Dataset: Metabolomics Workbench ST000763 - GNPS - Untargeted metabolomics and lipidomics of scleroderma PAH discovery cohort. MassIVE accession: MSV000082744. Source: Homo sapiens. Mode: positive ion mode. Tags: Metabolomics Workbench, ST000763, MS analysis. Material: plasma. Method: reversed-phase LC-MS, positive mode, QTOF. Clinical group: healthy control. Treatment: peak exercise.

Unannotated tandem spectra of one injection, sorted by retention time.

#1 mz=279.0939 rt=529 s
strong (>30%): 98.9764 149.0231 158.9970 159.0327 201.0462 279.0920
medium (5-30%): 88.1134 205.0850 219.0532 219.0904
weak (<5%): 121.0304 167.0342 173.0518 219.0176

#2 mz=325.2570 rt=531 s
strong (>30%): 88.1134 325.2584
medium (5-30%): 100.1082 180.1745 181.0582 196.1424 208.1641 224.1093 224.1286 226.1786 238.1519 242.1826 266.1871 283.1474

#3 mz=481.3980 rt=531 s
strong (>30%): 88.1130 481.3974
medium (5-30%): 89.1162 90.1171 311.1704 394.2435
weak (<5%): 84.0812

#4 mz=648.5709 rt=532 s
strong (>30%): 613.6127 630.6136 648.5631
medium (5-30%): 262.2498 264.2565 281.2459 348.1879 529.4598 613.5876
weak (<5%): 264.2696 613.5594 618.6198 632.6276

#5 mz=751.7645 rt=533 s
strong (>30%): 102.1286 751.7625
medium (5-30%): 632.6312 634.6403 650.6430
weak (<5%): 88.1132 264.2679 614.6248 633.6349 652.6486

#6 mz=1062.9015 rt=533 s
strong (>30%): 672.6245 1062.8993
medium (5-30%): 413.2650

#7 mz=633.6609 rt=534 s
strong (>30%): 264.2689 265.2721 615.6292
medium (5-30%): 252.2679 253.2720 282.2792 283.2829 603.6275
weak (<5%): 368.3893 369.3915

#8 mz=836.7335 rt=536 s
strong (>30%): 801.6942 836.7278
medium (5-30%): 523.4719 545.4573 573.4886 783.6790
weak (<5%): 261.2221 521.4515 549.4840 551.5009 563.4599 591.5015 672.6146 819.7046

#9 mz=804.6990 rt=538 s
strong (>30%): 413.2657 414.2696 493.4231 804.6884
medium (5-30%): 88.1133 573.4841 601.5217 787.6463
weak (<5%): 547.4696 575.5062 621.4873 744.4633 745.4824

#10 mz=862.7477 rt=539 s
strong (>30%): 827.7112 862.7448
medium (5-30%): 545.4554 549.4865 571.4725 573.4869 599.5038 809.6978 845.7137
weak (<5%): 261.2219 565.4765 575.5015 577.5165 617.5044

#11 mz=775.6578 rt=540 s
strong (>30%): 674.6373 775.6484
medium (5-30%): 59.0620 445.1940 658.6539 690.6174 715.4509
weak (<5%): 88.1142 184.0681 369.1215 461.3912 665.5651 690.5704 758.6053

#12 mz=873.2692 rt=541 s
strong (>30%): 873.2640
medium (5-30%): 786.5800 786.6092
weak (<5%): 59.0630 184.0700 184.0785 603.5460 786.5518 855.7341

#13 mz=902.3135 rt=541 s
strong (>30%): 184.0732 842.4592 842.5847 885.7223 902.3112
medium (5-30%): 59.0635 88.1124 185.0818 575.4996 599.4771 603.4558 629.4731 674.6424 899.8773

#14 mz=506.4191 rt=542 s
strong (>30%): 88.1137 116.1433
medium (5-30%): 102.1280

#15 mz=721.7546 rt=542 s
strong (>30%): 721.7537
medium (5-30%): 59.0644 88.1147 451.2046 451.2318 580.5130 580.5339 580.5569 622.6417 634.6622 686.6011 686.6259
weak (<5%): 370.3508 397.2707

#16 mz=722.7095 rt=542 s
strong (>30%): 722.7119
medium (5-30%): 59.0631 425.3622 449.3643 463.3816 575.4971 704.6849
weak (<5%): 369.3537 423.3395 477.3908 547.4715 561.4871 607.5585 646.6465

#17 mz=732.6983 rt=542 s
strong (>30%): 732.6956
medium (5-30%): 88.1132 646.6406
weak (<5%): 184.0730 370.3534 465.3937 547.3342 664.6507 664.6750 672.5800 674.6332 697.6155 715.5826 730.3784

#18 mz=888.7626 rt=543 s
strong (>30%): 853.7281 888.7598
medium (5-30%): 573.4893 575.5025 597.4881
weak (<5%): 571.4719 591.4901 603.5258 615.4877 835.7242 871.7333

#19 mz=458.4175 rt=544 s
strong (>30%): 88.1142 458.4193
medium (5-30%): 102.1284 398.2899 441.3364
weak (<5%): 89.1190 268.2639 397.3028 423.3856 441.3114

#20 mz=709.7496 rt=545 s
strong (>30%): 646.6495 709.7527
medium (5-30%): 88.1131 264.2693 622.6549 664.6559
weak (<5%): 339.2856 340.2925 410.3684 628.6459 633.6415 647.6514 669.2394 674.6183

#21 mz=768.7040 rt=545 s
strong (>30%): 686.6404 768.6990
medium (5-30%): 102.1286 184.0732 627.5297 681.5676
weak (<5%): 88.1151 523.4664 667.6749 710.3903 727.5731

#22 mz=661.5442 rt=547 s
strong (>30%): 661.5447
medium (5-30%): 293.2084 626.5923
weak (<5%): 266.2839 278.2865 279.2828 369.3480 370.3649 388.3690 429.3561 601.5996 625.5830 643.6526 643.6759

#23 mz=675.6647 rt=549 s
strong (>30%): 360.3519 640.6266
medium (5-30%): 675.6650
weak (<5%): 658.6393

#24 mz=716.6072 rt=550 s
strong (>30%): 59.0628
medium (5-30%): 460.3421 609.2596
weak (<5%): 88.1131 433.3259 466.3947 600.5131

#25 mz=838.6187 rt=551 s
strong (>30%): 778.5876 838.6184
medium (5-30%): 419.2433 523.4734 524.4745 525.4755 551.5030 564.4708 565.4774 593.5028 761.5047 773.5428 791.5522 821.7137

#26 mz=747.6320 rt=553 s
strong (>30%): 88.1133 747.6336
medium (5-30%): 89.1163 310.3076 311.3153 640.6142 681.6225 687.6309
weak (<5%): 59.0632 102.1338 367.3329 641.6327 661.6608 679.5944

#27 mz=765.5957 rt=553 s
strong (>30%): 680.6195 765.5959
medium (5-30%): 88.1133 580.5352 683.6300 703.6063
weak (<5%): 660.6616 664.6536

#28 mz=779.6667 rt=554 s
strong (>30%): 744.6216
medium (5-30%): 102.1286 221.0501 222.0494 406.2519 462.2934 473.3302 474.3292 640.6278 660.6579 681.6310 697.5987 732.5922 762.6354

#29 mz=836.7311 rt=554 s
strong (>30%): 836.7291
medium (5-30%): 521.4536 537.4519 549.4865 551.5010 563.4647 591.4952 619.5277 819.7024
weak (<5%): 519.4380 523.4725 565.4849 601.5231 801.6964

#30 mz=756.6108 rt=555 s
strong (>30%): 756.6096
medium (5-30%): 337.2403 696.5870
weak (<5%): 100.1144 184.0774 338.2465 365.1416 397.2877 565.5186 636.5228 641.5803 644.5045 696.5195

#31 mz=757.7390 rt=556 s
strong (>30%): 757.7421
medium (5-30%): 100.1134 337.2447 696.5767 697.5896
weak (<5%): 184.0753 281.0464 282.2787 338.2475 355.0661 389.2737 397.2912 739.6348 755.1575

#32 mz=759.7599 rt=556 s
strong (>30%): 102.1291 184.0734
medium (5-30%): 185.0808 337.2426 640.6404 700.6749 701.6508 757.1979

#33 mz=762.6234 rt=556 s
strong (>30%): 463.3778 465.3942 491.4097 545.4562 573.4875 601.5192
medium (5-30%): 467.4079 489.3935 517.4244 519.4408 547.4697 575.5045 680.6179 745.6343

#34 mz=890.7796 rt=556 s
strong (>30%): 577.5159 855.7432 890.7746
medium (5-30%): 261.2209 573.4866 575.5010 576.5069 593.5067 599.5034 616.4982 617.5037 837.7286 873.7426
weak (<5%): 592.5021

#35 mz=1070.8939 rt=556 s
strong (>30%): 413.2649 680.6183
medium (5-30%): 577.5222
weak (<5%): 184.0703 414.2570 573.4810 663.4641 803.5771

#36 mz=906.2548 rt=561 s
strong (>30%): 906.2574
medium (5-30%): 355.0692 429.0883
weak (<5%): 207.0310 221.0829 266.9992 281.0505 295.1045 341.0170 369.1176 415.0321 503.1066 870.7585 889.2298

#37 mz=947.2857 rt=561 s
strong (>30%): 947.2842
medium (5-30%): 862.5964
weak (<5%): 59.0626 102.1261 791.5715 793.6301 805.5989 865.7050 880.5074 885.5404 887.3903 887.4474 887.5762 906.5543

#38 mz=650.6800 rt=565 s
strong (>30%): 650.6788
medium (5-30%): 282.3173 368.3889 563.4066 632.6666
weak (<5%): 88.1137 264.2720 268.3011 296.3297 300.3224 354.3708 382.4028 633.6119 633.6467

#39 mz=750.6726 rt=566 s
strong (>30%): 88.1135 451.3792 477.3910 549.4832
medium (5-30%): 453.3926 479.4073 491.4072 493.4227 505.4246 521.4536 561.4872 563.5029 575.5029 577.5172

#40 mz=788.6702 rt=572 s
strong (>30%): 788.6722
medium (5-30%): 184.0728 549.4874
weak (<5%): 467.4093 489.3926 515.4081 517.4273 521.4543 523.4759 543.4413 575.4980 577.5174 603.5392 771.6505

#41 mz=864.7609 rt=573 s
strong (>30%): 864.7572
medium (5-30%): 549.4868 565.4821 577.5186 591.4960 601.5183 619.5284 847.7332
weak (<5%): 543.4427 547.4714 551.5045 573.4863 593.5150 829.7235

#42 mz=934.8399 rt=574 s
strong (>30%): 623.5044 934.8297
medium (5-30%): 88.1136 625.5196 917.7305
weak (<5%): 589.4827 599.4991 647.5052 661.4827 827.6779 874.5700 895.7217 898.7644 899.7271

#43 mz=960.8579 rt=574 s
strong (>30%): 960.8521
medium (5-30%): 88.1136 649.5207
weak (<5%): 623.5031 625.5204 639.5006 647.5030 651.5303 796.6536 925.7958 943.7402 943.8057

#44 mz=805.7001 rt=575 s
strong (>30%): 805.6987
medium (5-30%): 59.0636
weak (<5%): 413.2701 414.2705 415.2749 549.4108 599.4929 604.5208 622.4827 622.5047 723.6332 787.7637 787.7855 788.6616

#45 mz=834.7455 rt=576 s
strong (>30%): 523.4723
medium (5-30%): 577.5176 817.6874
weak (<5%): 88.1133 549.4885 561.4548 575.5020 589.4846

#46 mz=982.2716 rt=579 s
strong (>30%): 982.2741
medium (5-30%): 429.0863 505.1057 897.6954 964.7335 965.7232
weak (<5%): 282.0529 283.0479 341.0160 355.0702 357.0735 430.0851 431.0843 897.6616

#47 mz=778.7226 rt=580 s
strong (>30%): 479.4102 481.4246 505.4253 519.4404 561.4864 575.5035 743.6224
medium (5-30%): 473.3308 493.4260 507.4404 533.4545 547.4691 589.5169 603.5326

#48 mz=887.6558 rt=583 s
strong (>30%): 575.5023 576.5066 578.5214 870.7244
medium (5-30%): 577.5184
weak (<5%): 88.1131 613.4806 614.4857 852.7163

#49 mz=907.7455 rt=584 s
strong (>30%): 907.7534
medium (5-30%): 822.6688 847.6469 849.6887
weak (<5%): 59.0636 88.1133 521.4387 745.6209 746.6324 872.7375 890.7438 897.6979

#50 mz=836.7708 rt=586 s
strong (>30%): 88.1140 836.7644
medium (5-30%): 549.4880 577.5199
weak (<5%): 523.4729 532.7426 551.5037 563.4669 605.5432 819.7061 834.1025

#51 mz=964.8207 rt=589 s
strong (>30%): 964.8336
medium (5-30%): 88.1128
weak (<5%): 651.5255 652.5421 653.5502 797.6649 929.7626 947.7603

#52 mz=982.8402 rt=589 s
strong (>30%): 982.8371
medium (5-30%): 824.6855 897.7126 900.7141 924.7086 965.7336
weak (<5%): 88.1138 291.2354 292.2356 797.6506 899.7178 923.6822

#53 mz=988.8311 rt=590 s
strong (>30%): 988.8436
medium (5-30%): 88.1134
weak (<5%): 599.5002 677.5533 824.6812 851.5095 893.5113 907.5281 953.6215 971.7816

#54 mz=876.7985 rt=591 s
strong (>30%): 876.7919
medium (5-30%): 102.1279
weak (<5%): 74.0977 575.5086 577.5138 603.5359 824.6812 858.6985 859.6818 859.8040

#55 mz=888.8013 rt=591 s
strong (>30%): 88.1133 888.7933
medium (5-30%): 575.5012 601.5178 603.5319
weak (<5%): 573.4847 577.5171 589.4800 871.7343 885.9578

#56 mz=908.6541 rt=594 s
strong (>30%): 823.6736 850.6961 908.6557
medium (5-30%): 562.4952 563.4966 599.4938 826.6977 891.7308 900.7067
weak (<5%): 561.4869 587.4919 589.5035 611.4760 627.5280

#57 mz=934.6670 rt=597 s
strong (>30%): 849.6913 934.6684
medium (5-30%): 876.7073
weak (<5%): 589.5105 852.6958 890.6880 916.8369 917.7491

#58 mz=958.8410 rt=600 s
strong (>30%): 876.7106
medium (5-30%): 637.5174 900.7018
weak (<5%): 88.1132 625.5199 875.7077 900.7418 941.7592

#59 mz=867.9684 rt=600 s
strong (>30%): 88.1134 563.7940
medium (5-30%): 89.1163 90.1195 116.1428 551.5087 564.7938 565.8029 578.5251 579.5474 580.5301 594.5190 611.8895 612.9028

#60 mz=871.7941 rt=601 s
strong (>30%): 573.4875 574.4904 575.5026 576.5053 597.4877 598.4906 600.5060 854.7286
medium (5-30%): 243.2117 261.2224 571.4729 572.4764 599.5034 836.7194

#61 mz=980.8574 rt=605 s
strong (>30%): 980.8561
medium (5-30%): 102.1288 963.7289
weak (<5%): 100.1124 291.2310 655.4910 826.6982 927.7951 945.7776 945.8016

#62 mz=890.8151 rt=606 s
strong (>30%): 88.1137 577.5193 890.8113
medium (5-30%): 603.5345 873.7496
weak (<5%): 575.5052 579.5345 591.5020 605.5497 617.5150 887.9724

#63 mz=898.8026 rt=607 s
strong (>30%): 575.5027 576.5064 577.5098 625.5103 881.7503
medium (5-30%): 287.2369 288.2401 578.5209 598.4909 599.4967 600.5065 601.5106 624.5066 627.5263

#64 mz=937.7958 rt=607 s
strong (>30%): 937.7943
medium (5-30%): 852.7053
weak (<5%): 59.0632 855.7094 877.7331 879.7313 920.7765

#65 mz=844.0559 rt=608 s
strong (>30%): 263.2518 575.5012 577.5175

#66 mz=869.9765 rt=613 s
strong (>30%): 88.1122 89.1189 535.4828 537.4817 561.4877 563.4979 575.5035 589.5267 598.5957 852.8310
medium (5-30%): 549.5003 572.5859 577.5231 596.4969

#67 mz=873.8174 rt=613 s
strong (>30%): 573.4863 574.4892 575.5007 576.5037 577.5164 578.5193 599.5008 600.5041 856.7438
medium (5-30%): 261.2218 313.2742 601.5189 602.5200 838.7351

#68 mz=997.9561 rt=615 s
strong (>30%): 997.9615
medium (5-30%): 88.1137 892.8430
weak (<5%): 116.1444 262.2551 599.5015 628.6085 903.7302 910.8642 915.7524 928.7413 929.7444 937.7175 994.7629

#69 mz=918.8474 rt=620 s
strong (>30%): 88.1136 918.8430
medium (5-30%): 613.8918 614.8947
weak (<5%): 603.5317 605.5520 612.8834 915.9098

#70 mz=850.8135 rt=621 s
strong (>30%): 550.4917 551.4969 552.5063 553.5102 576.5063 577.5093
medium (5-30%): 549.4865 575.5030 578.5217 579.5249 604.5377 605.5416 833.7513
weak (<5%): 548.4734

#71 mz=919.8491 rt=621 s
strong (>30%): 613.8917 614.8949 919.8495
medium (5-30%): 88.1136 615.8969
weak (<5%): 89.1168 612.8840

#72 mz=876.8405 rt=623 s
strong (>30%): 575.5026 576.5052 577.5097 578.5201 579.5234 601.5181 602.5210 603.5241 859.7646
medium (5-30%): 604.5376 605.5407 841.7518 873.9895
weak (<5%): 263.2366

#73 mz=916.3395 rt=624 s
strong (>30%): 611.8776 612.8845 613.8911 916.3366
medium (5-30%): 610.8721 614.8947
weak (<5%): 913.4062

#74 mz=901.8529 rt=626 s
strong (>30%): 577.5175 578.5204 600.5049 601.5159 602.5187 603.5319 604.5343 628.5358 884.7741
medium (5-30%): 576.5056 599.5014 606.5509 627.5323 866.7657

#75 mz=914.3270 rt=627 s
strong (>30%): 914.3230
medium (5-30%): 592.5369 609.8658 610.8726 611.8782 612.8826 895.8640
weak (<5%): 591.5279 608.8592 613.8913 614.5225 615.5289 617.5487 626.5274

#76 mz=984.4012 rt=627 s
strong (>30%): 102.1283 984.4009
medium (5-30%): 88.1141 601.5172 603.5453 981.7527
weak (<5%): 60.0830 321.2027 589.5317 627.5298 924.7714 967.8072 967.8257 981.5958

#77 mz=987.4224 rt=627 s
strong (>30%): 905.7470 987.4230
medium (5-30%): 88.1130
weak (<5%): 102.1299 103.1325 104.0697 116.1406 829.7231 882.8465 929.7170 929.7784

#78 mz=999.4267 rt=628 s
strong (>30%): 88.1134 931.7678 999.4196 999.4407
medium (5-30%): 89.1137 102.1263 116.1411 116.1497 353.1795 599.4996 601.5208 603.5375 917.7886
weak (<5%): 628.5273

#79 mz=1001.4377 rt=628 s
strong (>30%): 1001.4231
medium (5-30%): 88.1164 102.1292 627.5298 654.5445 655.5698 680.5927 864.6102 867.7339 894.6036 919.7487 933.7701 946.6971 966.6964

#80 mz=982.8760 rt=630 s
strong (>30%): 881.7532 982.8717
medium (5-30%): 577.5186 640.4948 922.7041 965.7286
weak (<5%): 74.0972 100.1124 102.1260 328.2332 613.4636 639.4933 965.8848

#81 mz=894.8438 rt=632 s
strong (>30%): 894.8417
medium (5-30%): 88.1135
weak (<5%): 551.4998 552.5115 577.3838 577.5228 578.5059 578.5331 579.5182 614.6263 623.4863 829.6646 834.7560 859.7062

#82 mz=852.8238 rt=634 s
strong (>30%): 552.5059 553.5086 578.5207 579.5245
medium (5-30%): 523.4719 550.4890 551.4991 577.5166 607.5571
weak (<5%): 580.5345 581.5401 606.5533 835.7606

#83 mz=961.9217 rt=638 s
strong (>30%): 88.1138 102.1287
medium (5-30%): 89.1170 926.7903 944.8049
weak (<5%): 103.1318

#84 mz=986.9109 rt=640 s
strong (>30%): 986.9040
medium (5-30%): 88.1132 102.1280
weak (<5%): 603.5308 907.7615

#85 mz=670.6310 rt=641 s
strong (>30%): 370.3543 371.3583 372.3615 670.6326
medium (5-30%): 369.3540 373.3658
weak (<5%): 162.1366 260.2419

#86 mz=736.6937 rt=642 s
strong (>30%): 88.1135 736.6904
medium (5-30%): 431.2815 683.5606 701.5751 719.5880
weak (<5%): 88.0769 179.0020 367.1760 369.3512 370.3503 449.2913 611.2449 719.7477

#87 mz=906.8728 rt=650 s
strong (>30%): 577.5183 604.5355 605.5430 606.5526 607.5604 633.5792
medium (5-30%): 603.5338 608.5700 609.5728
weak (<5%): 578.5188 579.5215 632.5674 889.8209

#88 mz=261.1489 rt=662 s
strong (>30%): 98.9748 140.0000 141.0034 158.9930 159.0333 201.0614
medium (5-30%): 88.1101 99.9786 142.0328 156.9889 201.0825 226.1416 226.1777 242.9823

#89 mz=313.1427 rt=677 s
strong (>30%): 91.0549 149.0243 205.0861 313.1441
medium (5-30%): 88.1110 102.1262 105.0311 187.0272 212.1387 239.0678 269.0314
weak (<5%): 127.0907 133.1022 226.1608

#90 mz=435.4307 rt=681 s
strong (>30%): 88.1125 435.4325
medium (5-30%): 84.0829 102.1256 127.0896 334.1924 351.2165 352.1779 352.1998 355.2863 381.3091 400.3258 418.3216
weak (<5%): 198.1205

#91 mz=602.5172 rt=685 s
strong (>30%): 88.1132 602.5179
weak (<5%): 217.1156 511.2121 525.2155 542.8801
